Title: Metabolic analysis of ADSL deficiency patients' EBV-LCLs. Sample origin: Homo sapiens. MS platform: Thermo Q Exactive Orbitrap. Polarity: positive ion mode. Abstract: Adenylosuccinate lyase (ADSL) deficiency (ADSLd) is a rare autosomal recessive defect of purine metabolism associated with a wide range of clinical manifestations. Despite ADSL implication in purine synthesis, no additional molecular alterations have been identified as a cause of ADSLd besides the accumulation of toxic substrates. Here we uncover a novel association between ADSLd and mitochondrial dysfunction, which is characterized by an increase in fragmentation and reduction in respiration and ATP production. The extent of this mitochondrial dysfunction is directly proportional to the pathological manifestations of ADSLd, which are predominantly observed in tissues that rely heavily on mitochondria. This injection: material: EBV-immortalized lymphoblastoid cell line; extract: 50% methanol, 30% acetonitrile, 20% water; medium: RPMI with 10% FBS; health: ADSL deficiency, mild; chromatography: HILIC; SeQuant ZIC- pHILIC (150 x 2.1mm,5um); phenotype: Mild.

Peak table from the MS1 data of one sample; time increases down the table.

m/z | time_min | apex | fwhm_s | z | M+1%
138.066 | 11.34 | 1.8e5 | 77 | - | -
315.158 | 11.36 | 6.7e5 | 21 | 1 | 13
365.105 | 11.36 | 4.2e5 | 11 | - | -
360.150 | 11.36 | 2.6e5 | 11 | - | -
352.055 | 11.36 | 1.0e5 | 20 | - | -
212.103 | 11.38 | 3.5e5 | 39 | - | -
112.087 | 11.38 | 3.5e5 | 52 | - | -
249.134 | 11.38 | 2.1e5 | 15 | - | -
245.150 | 11.38 | 1.7e5 | 48 | - | -
139.050 | 11.38 | 1.5e5 | 13 | - | -
354.285 | 11.38 | 1.1e5 | 16 | - | -
349.074 | 11.38 | 1.0e5 | 13 | - | -
156.077 | 11.40 | 5.5e5 | 20 | - | -
213.113 | 11.40 | 3.1e5 | 179 | - | -
339.621 | 11.40 | 2.3e5 | 15 | - | -
190.127 | 11.40 | 2.2e5 | 63 | - | -
151.123 | 11.40 | 1.9e5 | 102 | - | -
333.169 | 11.40 | 1.9e5 | 18 | - | -
127.087 | 11.40 | 1.7e5 | 61 | - | -
126.074 | 11.40 | 1.3e5 | 61 | - | -
232.040 | 11.40 | 1.2e5 | 19 | - | -
231.097 | 11.42 | 8.2e5 | 11 | 1 | 8
145.097 | 11.42 | 2.4e5 | 63 | - | -
212.064 | 11.42 | 2.0e5 | 10 | - | -
144.085 | 11.42 | 2.0e5 | 166 | - | -
559.158 | 11.42 | 1.9e5 | 18 | - | -
146.092 | 11.42 | 1.7e5 | 52 | - | -
247.129 | 11.42 | 1.3e5 | 17 | - | -
408.368 | 11.42 | 1.3e5 | 8 | - | -
217.118 | 11.42 | 1.2e5 | 20 | - | -
335.157 | 11.42 | 1.1e5 | 6 | - | -
125.084 | 11.42 | 1.1e5 | 14 | - | -
212.033 | 11.42 | 9.3e4 | 14 | - | -
184.096 | 11.44 | 3.6e5 | 11 | - | -
251.054 | 11.44 | 1.9e5 | 33 | - | -
161.092 | 11.44 | 1.2e5 | 22 | - | -
87.044 | 11.44 | 9.5e4 | 24 | - | -
256.059 | 11.44 | 9.3e4 | 18 | - | -
158.118 | 11.44 | 8.1e4 | 9 | - | -
225.148 | 11.44 | 7.9e4 | 8 | - | -
276.119 | 11.46 | 5.3e5 | 9 | - | -
111.067 | 11.46 | 2.2e5 | 44 | - | -
205.118 | 11.46 | 1.2e5 | 13 | - | -
140.021 | 11.46 | 9.5e4 | 24 | - | -
208.128 | 11.46 | 9.3e4 | 56 | - | -
74.096 | 11.48 | 8.8e5 | 18 | - | -
332.185 | 11.48 | 2.1e5 | 310 | - | -
162.112 | 11.48 | 1.8e5 | 11 | - | -
110.071 | 11.48 | 1.5e5 | 43 | - | -
157.029 | 11.48 | 1.2e5 | 14 | - | -
350.326 | 11.48 | 1.2e5 | 109 | - | -
124.059 | 11.48 | 1.1e5 | 15 | - | -
212.011 | 11.48 | 1.0e5 | 54 | - | -
283.175 | 11.48 | 1.0e5 | 22 | - | -
109.076 | 11.48 | 1.0e5 | 56 | - | -
158.173 | 11.48 | 9.7e4 | 42 | - | -
426.047 | 11.48 | 8.5e4 | 11 | - | -
220.182 | 11.48 | 7.9e4 | 10 | - | -
304.300 | 11.50 | 1.5e5 | 75 | - | -
256.175 | 11.50 | 1.2e5 | 371 | - | -
286.201 | 11.50 | 7.9e4 | 8 | - | -
489.114 | 11.53 | 8.2e5 | 11 | 1 | 20
325.043 | 11.53 | 5.1e5 | 13 | - | -
103.955 | 11.53 | 2.0e5 | 324 | - | -
130.123 | 11.53 | 1.4e5 | 36 | - | -
347.025 | 11.53 | 1.2e5 | 11 | - | -
236.149 | 11.53 | 1.2e5 | 62 | - | -
280.165 | 11.53 | 1.1e5 | 18 | - | -
300.181 | 11.53 | 7.9e4 | 14 | - | -
369.007 | 11.53 | 7.8e4 | 10 | - | -
226.107 | 11.53 | 7.8e4 | 13 | - | -
208.108 | 11.55 | 1.4e5 | 123 | - | -
213.123 | 11.55 | 1.2e5 | 261 | - | -
112.051 | 11.57 | 1.9e5 | 31 | - | -
425.044 | 11.57 | 1.1e5 | 18 | - | -
364.342 | 11.57 | 9.0e4 | 44 | - | -
174.087 | 11.57 | 9.0e4 | 23 | - | -
112.039 | 11.57 | 8.2e4 | 22 | - | -
308.886 | 11.57 | 7.8e4 | 10 | - | -
560.079 | 11.59 | 3.2e5 | 10 | - | -
452.394 | 11.59 | 1.1e5 | 132 | - | -
162.984 | 11.59 | 9.6e4 | 36 | - | -
272.150 | 11.61 | 1.2e5 | 75 | - | -
212.078 | 11.61 | 1.1e5 | 23 | - | -
136.097 | 11.61 | 1.1e5 | 6 | - | -
175.108 | 11.61 | 9.3e4 | 15 | - | -
309.138 | 11.61 | 8.2e4 | 15 | - | -
431.073 | 11.63 | 2.6e5 | 8 | - | -
225.135 | 11.63 | 2.0e5 | 146 | - | -
139.050 | 11.63 | 1.4e5 | 10 | - | -
117.066 | 11.63 | 1.3e5 | 48 | - | -
113.071 | 11.63 | 1.0e5 | 60 | - | -
201.160 | 11.63 | 8.1e4 | 15 | - | -
244.079 | 11.65 | 4.5e5 | 15 | - | -
178.134 | 11.65 | 2.4e5 | 20 | - | -
140.068 | 11.65 | 1.5e5 | 16 | - | -
269.111 | 11.65 | 1.4e5 | 27 | - | -
306.181 | 11.65 | 8.5e4 | 8 | - | -
302.063 | 11.65 | 8.5e4 | 10 | - | -
300.036 | 11.65 | 8.3e4 | 9 | - | -
275.103 | 11.67 | 7.9e5 | 35 | 1 | 11
105.042 | 11.67 | 4.0e5 | 27 | - | -
301.071 | 11.67 | 1.3e5 | 13 | - | -
293.084 | 11.67 | 1.1e5 | 8 | - | -
72.081 | 11.67 | 1.0e5 | 36 | - | -
209.069 | 11.67 | 9.1e4 | 15 | - | -
221.138 | 11.67 | 7.8e4 | 70 | - | -
193.095 | 11.70 | 6.4e5 | 16 | 1 | 9
138.055 | 11.70 | 6.0e5 | 11 | - | -
203.053 | 11.70 | 5.6e5 | 13 | - | -
313.176 | 11.70 | 2.0e5 | 73 | - | -
298.097 | 11.70 | 1.9e5 | 23 | - | -
234.065 | 11.70 | 1.8e5 | 36 | - | -
234.067 | 11.70 | 1.4e5 | 16 | - | -
188.128 | 11.70 | 9.7e4 | 27 | - | -
290.161 | 11.70 | 8.1e4 | 49 | - | -
630.071 | 11.72 | 1.0e6 | 11 | 1 | 19
422.036 | 11.72 | 4.8e5 | 10 | - | -
405.009 | 11.72 | 2.5e5 | 10 | - | -
674.034 | 11.72 | 2.2e5 | 13 | - | -
144.066 | 11.72 | 2.2e5 | 20 | - | -
168.066 | 11.72 | 1.8e5 | 13 | - | -
394.353 | 11.72 | 1.8e5 | 133 | - | -
149.100 | 11.72 | 1.3e5 | 46 | - | -
234.025 | 11.72 | 1.1e5 | 5 | - | -
92.071 | 11.72 | 9.3e4 | 34 | - | -
169.058 | 11.72 | 9.2e4 | 22 | - | -
96.044 | 11.72 | 8.8e4 | 25 | - | -
237.170 | 11.72 | 8.6e4 | 55 | - | -
696.015 | 11.72 | 8.1e4 | 9 | - | -
652.052 | 11.74 | 4.5e5 | 11 | 1 | 22
405.199 | 11.74 | 3.4e5 | 41 | - | -
239.148 | 11.74 | 2.0e5 | 339 | - | -
250.093 | 11.74 | 1.1e5 | 11 | - | -
150.128 | 11.74 | 8.2e4 | 39 | - | -
372.186 | 11.74 | 7.9e4 | 58 | - | -
173.081 | 11.74 | 7.8e4 | 15 | - | -
132.077 | 11.76 | 5.4e5 | 22 | - | -
172.133 | 11.76 | 9.4e4 | 53 | - | -
187.999 | 11.76 | 8.0e4 | 53 | - | -
183.110 | 11.78 | 4.1e5 | 13 | - | -
114.066 | 11.78 | 1.5e5 | 25 | - | -
74.060 | 11.78 | 1.1e5 | 48 | - | -
161.128 | 11.80 | 2.5e5 | 18 | - | -
130.159 | 11.80 | 1.9e5 | 233 | - | -
156.138 | 11.80 | 1.4e5 | 48 | - | -
258.095 | 11.80 | 7.9e4 | 14 | - | -
324.059 | 11.82 | 3.5e5 | 10 | - | -
157.097 | 11.82 | 2.5e5 | 236 | - | -
615.154 | 11.82 | 2.4e5 | 10 | - | -
274.092 | 11.82 | 1.6e5 | 9 | - | -
125.107 | 11.82 | 1.6e5 | 115 | - | -
292.103 | 11.82 | 1.5e5 | 9 | - | -
406.203 | 11.82 | 9.3e4 | 33 | - | -
537.166 | 11.82 | 8.3e4 | 18 | - | -
118.082 | 11.82 | 8.1e4 | 44 | - | -
228.084 | 11.84 | 1.2e5 | 41 | - | -
335.158 | 11.84 | 1.1e5 | 28 | - | -
235.092 | 11.84 | 8.9e4 | 6 | - | -
254.139 | 11.84 | 8.8e4 | 53 | - | -
308.886 | 11.84 | 8.7e4 | 6 | - | -
129.102 | 11.87 | 7.9e5 | 51 | 1 | 9
274.910 | 11.87 | 1.6e5 | 13 | - | -
203.956 | 11.87 | 1.5e5 | 38 | - | -
87.092 | 11.87 | 1.4e5 | 34 | - | -
162.929 | 11.87 | 1.3e5 | 18 | - | -
89.107 | 11.87 | 1.2e5 | 36 | - | -
296.918 | 11.87 | 1.1e5 | 15 | - | -
232.118 | 11.87 | 1.0e5 | 63 | - | -
270.181 | 11.87 | 1.0e5 | 44 | - | -
430.071 | 11.87 | 8.5e4 | 22 | - | -
157.170 | 11.89 | 9.1e5 | 51 | - | -
122.081 | 11.89 | 7.0e5 | 51 | - | -
168.946 | 11.89 | 4.0e5 | 14 | - | -
202.922 | 11.89 | 3.6e5 | 14 | - | -
234.918 | 11.89 | 3.6e5 | 15 | - | -
98.984 | 11.89 | 3.3e5 | 5 | - | -
137.046 | 11.89 | 2.3e5 | 10 | - | -
268.893 | 11.89 | 1.8e5 | 13 | - | -
226.068 | 11.89 | 1.6e5 | 41 | - | -
144.102 | 11.89 | 1.3e5 | 60 | - | -
203.103 | 11.89 | 1.3e5 | 249 | - | -
136.950 | 11.89 | 1.2e5 | 22 | - | -
318.900 | 11.89 | 1.1e5 | 11 | - | -
350.987 | 11.89 | 8.6e4 | 24 | - | -
186.944 | 11.89 | 8.5e4 | 10 | - | -
169.058 | 11.89 | 8.3e4 | 8 | - | -
280.164 | 11.89 | 7.9e4 | 38 | - | -
215.023 | 11.89 | 7.9e4 | 30 | - | -
349.054 | 11.91 | 6.0e5 | 10 | - | -
100.112 | 11.91 | 2.5e5 | 115 | - | -
160.181 | 11.91 | 1.6e5 | 38 | - | -
247.964 | 11.93 | 1.9e5 | 6 | - | -
151.032 | 11.93 | 1.3e5 | 57 | - | -
239.089 | 11.93 | 1.1e5 | 41 | - | -
371.036 | 11.93 | 1.1e5 | 9 | - | -
339.621 | 11.93 | 1.0e5 | 10 | - | -
185.990 | 11.95 | 3.4e5 | 10 | - | -
207.972 | 11.95 | 3.1e5 | 8 | - | -
89.071 | 11.95 | 1.6e5 | 36 | - | -
